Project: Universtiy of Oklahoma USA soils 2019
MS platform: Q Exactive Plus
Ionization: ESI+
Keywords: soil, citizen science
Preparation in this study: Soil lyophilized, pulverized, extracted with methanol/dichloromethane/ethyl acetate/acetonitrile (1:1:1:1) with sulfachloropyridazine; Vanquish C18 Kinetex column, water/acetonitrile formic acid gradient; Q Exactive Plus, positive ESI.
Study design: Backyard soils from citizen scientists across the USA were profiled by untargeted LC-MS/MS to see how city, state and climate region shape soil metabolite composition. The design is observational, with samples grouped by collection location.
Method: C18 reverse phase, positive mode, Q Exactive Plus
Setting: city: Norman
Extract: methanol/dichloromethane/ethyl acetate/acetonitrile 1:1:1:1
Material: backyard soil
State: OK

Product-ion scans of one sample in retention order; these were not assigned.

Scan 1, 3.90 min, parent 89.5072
72.0813 / 100%
61.0290 / 37%
72.0448 / 7%
87.0046 / 5%

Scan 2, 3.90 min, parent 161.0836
138.0343 / 100%
56.9656 / 35%
137.9869 / 26%
84.9603 / 16%
114.9708 / 8%
120.0236 / 7%
60.9584 / 7%
105.0702 / 6%
78.9504 / 5%
161.0828 / 5%
113.9642 / 5%
128.0197 / 5%
97.9920 / 5%
72.9375 / 5%
119.9577 / 4%
65.0654 / 4%
88.9530 / 4%
63.8916 / 3%
74.9359 / 3%

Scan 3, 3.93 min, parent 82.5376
56.9655 / 100%
55.0549 / 77%
71.0297 / 36%

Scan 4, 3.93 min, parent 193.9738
135.0440 / 100%
58.0658 / 25%
107.0493 / 18%

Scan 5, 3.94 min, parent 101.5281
56.9655 / 100%
79.0183 / 53%
70.0131 / 18%
88.0235 / 16%

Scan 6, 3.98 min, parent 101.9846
56.9655 / 100%
79.0184 / 48%
88.0235 / 25%
70.0131 / 15%

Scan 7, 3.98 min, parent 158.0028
125.0025 / 100%
97.0079 / 63%
106.9922 / 54%
78.9975 / 26%
148.0186 / 9%
130.0078 / 8%
120.0236 / 7%
56.9654 / 4%

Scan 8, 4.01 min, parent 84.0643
56.0502 / 100%

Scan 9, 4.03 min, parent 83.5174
56.0502 / 100%
71.0451 / 74%
55.0552 / 43%
71.0419 / 42%

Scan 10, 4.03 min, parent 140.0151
74.0969 / 100%
56.9655 / 30%
116.9650 / 12%
114.0889 / 10%
116.9724 / 7%

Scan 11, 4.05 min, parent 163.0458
140.0297 / 100%
163.0458 / 46%
139.9821 / 36%
116.9663 / 22%
80.9455 / 12%
138.0341 / 8%
122.0192 / 6%
84.9602 / 4%
98.9560 / 4%

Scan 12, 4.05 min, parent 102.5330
56.9655 / 100%
79.0184 / 38%
88.0235 / 18%
70.0132 / 10%

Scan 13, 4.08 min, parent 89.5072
72.0813 / 100%
61.0291 / 49%
72.0450 / 6%
70.0655 / 4%

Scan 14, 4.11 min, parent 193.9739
135.0440 / 100%
58.0658 / 25%
107.0494 / 17%

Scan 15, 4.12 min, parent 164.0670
100.0246 / 100%
141.0247 / 42%
118.0350 / 24%
123.0403 / 20%
82.0142 / 19%
140.0297 / 9%
140.9821 / 8%
141.0510 / 7%
117.9661 / 6%
56.9655 / 3%
116.9663 / 3%
102.0918 / 3%

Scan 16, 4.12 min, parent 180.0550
56.9655 / 100%
97.9916 / 27%
174.9848 / 19%
116.0020 / 12%
54.0346 / 6%
139.0178 / 4%

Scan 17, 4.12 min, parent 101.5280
56.9655 / 100%
79.0183 / 51%
70.0131 / 17%
88.0235 / 16%

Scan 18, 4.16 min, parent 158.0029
125.0025 / 100%
97.0079 / 64%
106.9922 / 56%
78.9975 / 24%
130.0078 / 11%
148.0184 / 11%
56.9655 / 7%
120.0236 / 7%
158.0030 / 3%
112.0758 / 3%

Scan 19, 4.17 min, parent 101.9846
56.9655 / 100%
79.0184 / 49%
88.0235 / 25%
70.0131 / 13%

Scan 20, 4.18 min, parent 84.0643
56.0502 / 100%
62.9306 / 3%
65.8834 / 3%

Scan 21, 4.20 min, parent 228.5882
208.0749 / 100%
135.0805 / 41%
180.0617 / 35%
171.0565 / 30%
56.9655 / 24%
217.0797 / 16%
199.0698 / 13%
107.0492 / 12%
131.0019 / 11%
165.0565 / 10%
193.0696 / 9%
174.0616 / 7%
152.0481 / 6%
112.9911 / 6%
149.0119 / 6%
70.9394 / 5%
184.0646 / 5%
161.0531 / 4%
191.1062 / 3%

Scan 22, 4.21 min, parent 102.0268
56.9655 / 100%
79.0184 / 50%
88.0235 / 21%
70.0131 / 15%

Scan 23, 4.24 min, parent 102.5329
56.9655 / 100%
79.0184 / 38%
88.0236 / 18%
70.0130 / 10%

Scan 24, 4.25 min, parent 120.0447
102.0917 / 100%
120.0444 / 13%
74.0605 / 10%
97.0082 / 6%
61.0509 / 6%

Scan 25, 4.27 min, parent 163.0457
140.0296 / 100%
163.0457 / 54%
139.9820 / 28%
116.9660 / 16%
80.9456 / 8%
138.0340 / 7%
122.0193 / 6%
105.0339 / 5%
84.9601 / 4%
98.9560 / 4%

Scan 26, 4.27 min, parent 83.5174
56.0502 / 100%
80.6454 / 16%
68.3983 / 14%

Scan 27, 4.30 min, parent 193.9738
135.0440 / 100%
58.0658 / 27%
107.0493 / 20%

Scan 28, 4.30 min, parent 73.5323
56.0501 / 100%
57.0342 / 40%
50.0714 / 7%
50.3904 / 6%
51.3295 / 6%

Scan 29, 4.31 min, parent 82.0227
56.9655 / 100%
67.5106 / 16%
76.5159 / 12%
79.0186 / 9%
58.5054 / 4%
71.6224 / 4%

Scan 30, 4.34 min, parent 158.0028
125.0025 / 100%
97.0079 / 61%
106.9921 / 54%
78.9975 / 24%
148.0185 / 11%
130.0081 / 9%
56.9655 / 7%
120.0239 / 5%
112.1119 / 4%

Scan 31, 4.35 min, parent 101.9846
56.9655 / 100%
79.0184 / 48%
88.0236 / 23%
70.0131 / 13%

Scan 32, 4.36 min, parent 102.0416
56.9655 / 100%
79.0184 / 51%
88.0235 / 21%
70.0131 / 16%

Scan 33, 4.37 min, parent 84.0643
56.0502 / 100%

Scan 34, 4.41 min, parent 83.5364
56.0502 / 100%
71.9048 / 18%
74.0661 / 15%
73.0307 / 15%

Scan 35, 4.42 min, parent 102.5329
56.9655 / 100%
79.0183 / 52%
88.0236 / 24%
70.0131 / 15%

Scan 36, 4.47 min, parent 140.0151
74.0969 / 100%
56.9655 / 28%
114.0890 / 8%
116.9659 / 7%
116.9724 / 7%

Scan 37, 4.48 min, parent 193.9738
135.0440 / 100%
58.0658 / 25%
107.0493 / 18%

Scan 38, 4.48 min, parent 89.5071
72.0813 / 100%
61.0290 / 46%
72.0450 / 20%
87.0045 / 5%

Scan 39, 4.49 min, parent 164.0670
100.0247 / 100%
141.0247 / 38%
118.0351 / 27%
123.0405 / 23%
82.0143 / 22%
140.0298 / 8%
140.9821 / 8%
141.0338 / 5%
56.9653 / 4%
164.0697 / 3%
120.1020 / 3%
141.0511 / 3%

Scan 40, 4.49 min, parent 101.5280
56.9655 / 100%
79.0183 / 54%
70.0131 / 18%
88.0235 / 16%

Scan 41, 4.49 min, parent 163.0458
140.0297 / 100%
163.0458 / 49%
139.9820 / 27%
105.0337 / 23%
116.9663 / 14%
80.9455 / 8%
122.0193 / 8%
138.0342 / 7%
84.9602 / 4%

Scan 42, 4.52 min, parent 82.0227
56.9655 / 100%
79.0184 / 3%

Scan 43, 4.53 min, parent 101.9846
56.9655 / 100%
79.0183 / 55%
88.0235 / 21%
70.0131 / 15%

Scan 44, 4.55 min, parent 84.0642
56.0502 / 100%
54.0334 / 3%

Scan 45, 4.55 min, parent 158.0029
125.0025 / 100%
97.0079 / 62%
106.9921 / 60%
78.9975 / 21%
130.0077 / 11%
148.0182 / 10%
56.9655 / 7%
120.0235 / 7%
112.1123 / 4%
158.0024 / 3%
112.0759 / 3%

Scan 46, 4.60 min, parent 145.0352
122.0193 / 100%
145.0350 / 11%
97.0079 / 10%
78.9976 / 7%
60.9872 / 5%
104.0088 / 4%
121.9663 / 3%

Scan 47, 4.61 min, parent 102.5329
56.9655 / 100%
79.0183 / 47%
88.0235 / 20%
70.0131 / 14%

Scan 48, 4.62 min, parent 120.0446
102.0917 / 100%
120.0441 / 10%
97.0082 / 6%

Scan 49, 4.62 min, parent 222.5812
176.9804 / 100%
199.9964 / 73%
56.9655 / 38%
202.0387 / 25%
188.0229 / 22%
103.0069 / 21%
194.9911 / 13%
184.0279 / 13%
54.0345 / 13%
170.0122 / 8%
181.9858 / 8%
163.0177 / 8%
121.0172 / 8%
158.9696 / 7%
84.9964 / 7%
125.9864 / 5%
140.0018 / 5%
171.9915 / 5%
182.0116 / 4%
181.0283 / 4%
200.0227 / 4%
107.9758 / 4%

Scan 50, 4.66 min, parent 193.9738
135.0440 / 100%
58.0658 / 26%
107.0493 / 19%

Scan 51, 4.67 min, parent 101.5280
56.9655 / 100%
79.0183 / 51%
88.0235 / 17%
70.0131 / 16%

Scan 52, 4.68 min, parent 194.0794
135.0440 / 100%
58.0658 / 26%
107.0493 / 19%
100.0247 / 5%

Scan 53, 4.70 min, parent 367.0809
84.9601 / 100%
367.0802 / 41%
191.0129 / 24%
56.9654 / 20%
209.0233 / 18%
202.0386 / 17%
102.9706 / 15%
210.0068 / 12%
103.0070 / 11%
263.0332 / 10%
228.0172 / 10%
121.0172 / 6%
184.0279 / 6%
125.9859 / 5%
235.0380 / 5%
158.0121 / 5%
253.0490 / 5%
140.0019 / 5%
188.0225 / 4%
163.0173 / 4%
70.9810 / 4%
343.8788 / 4%

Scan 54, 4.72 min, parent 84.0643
56.0502 / 100%
51.0552 / 4%

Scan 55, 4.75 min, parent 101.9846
56.9655 / 100%
79.0184 / 46%
88.0235 / 23%
70.0131 / 15%

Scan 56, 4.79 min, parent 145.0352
122.0193 / 100%
145.0351 / 11%
97.0079 / 10%
78.9975 / 7%
60.9872 / 5%
104.0087 / 4%
121.9662 / 4%

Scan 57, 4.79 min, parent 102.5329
56.9655 / 100%
79.0184 / 38%
88.0236 / 16%
70.0132 / 12%

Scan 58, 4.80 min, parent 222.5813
176.9804 / 100%
199.9964 / 82%
56.9655 / 24%
202.0385 / 18%
188.0229 / 16%
194.9912 / 14%
103.0069 / 13%
54.0345 / 10%
184.0279 / 8%
181.9858 / 8%
158.9695 / 6%
121.0173 / 6%
170.0123 / 6%
163.0177 / 5%
125.9862 / 4%
174.9847 / 4%
171.9916 / 4%
200.0222 / 4%
84.9964 / 4%
182.0113 / 4%
97.9916 / 3%
107.9757 / 3%

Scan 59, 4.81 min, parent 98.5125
56.9655 / 100%

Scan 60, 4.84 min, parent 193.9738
135.0440 / 100%
58.0658 / 26%
107.0493 / 19%

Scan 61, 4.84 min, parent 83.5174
56.0502 / 100%
71.8396 / 34%
58.7429 / 24%
56.3241 / 23%

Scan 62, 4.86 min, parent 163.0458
140.0297 / 100%
163.0457 / 57%
139.9821 / 22%
116.9664 / 10%
138.0340 / 9%
80.9454 / 8%
122.0193 / 8%
84.9601 / 6%
105.0336 / 5%

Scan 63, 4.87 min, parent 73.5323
56.0502 / 100%
57.0342 / 16%
55.0548 / 16%
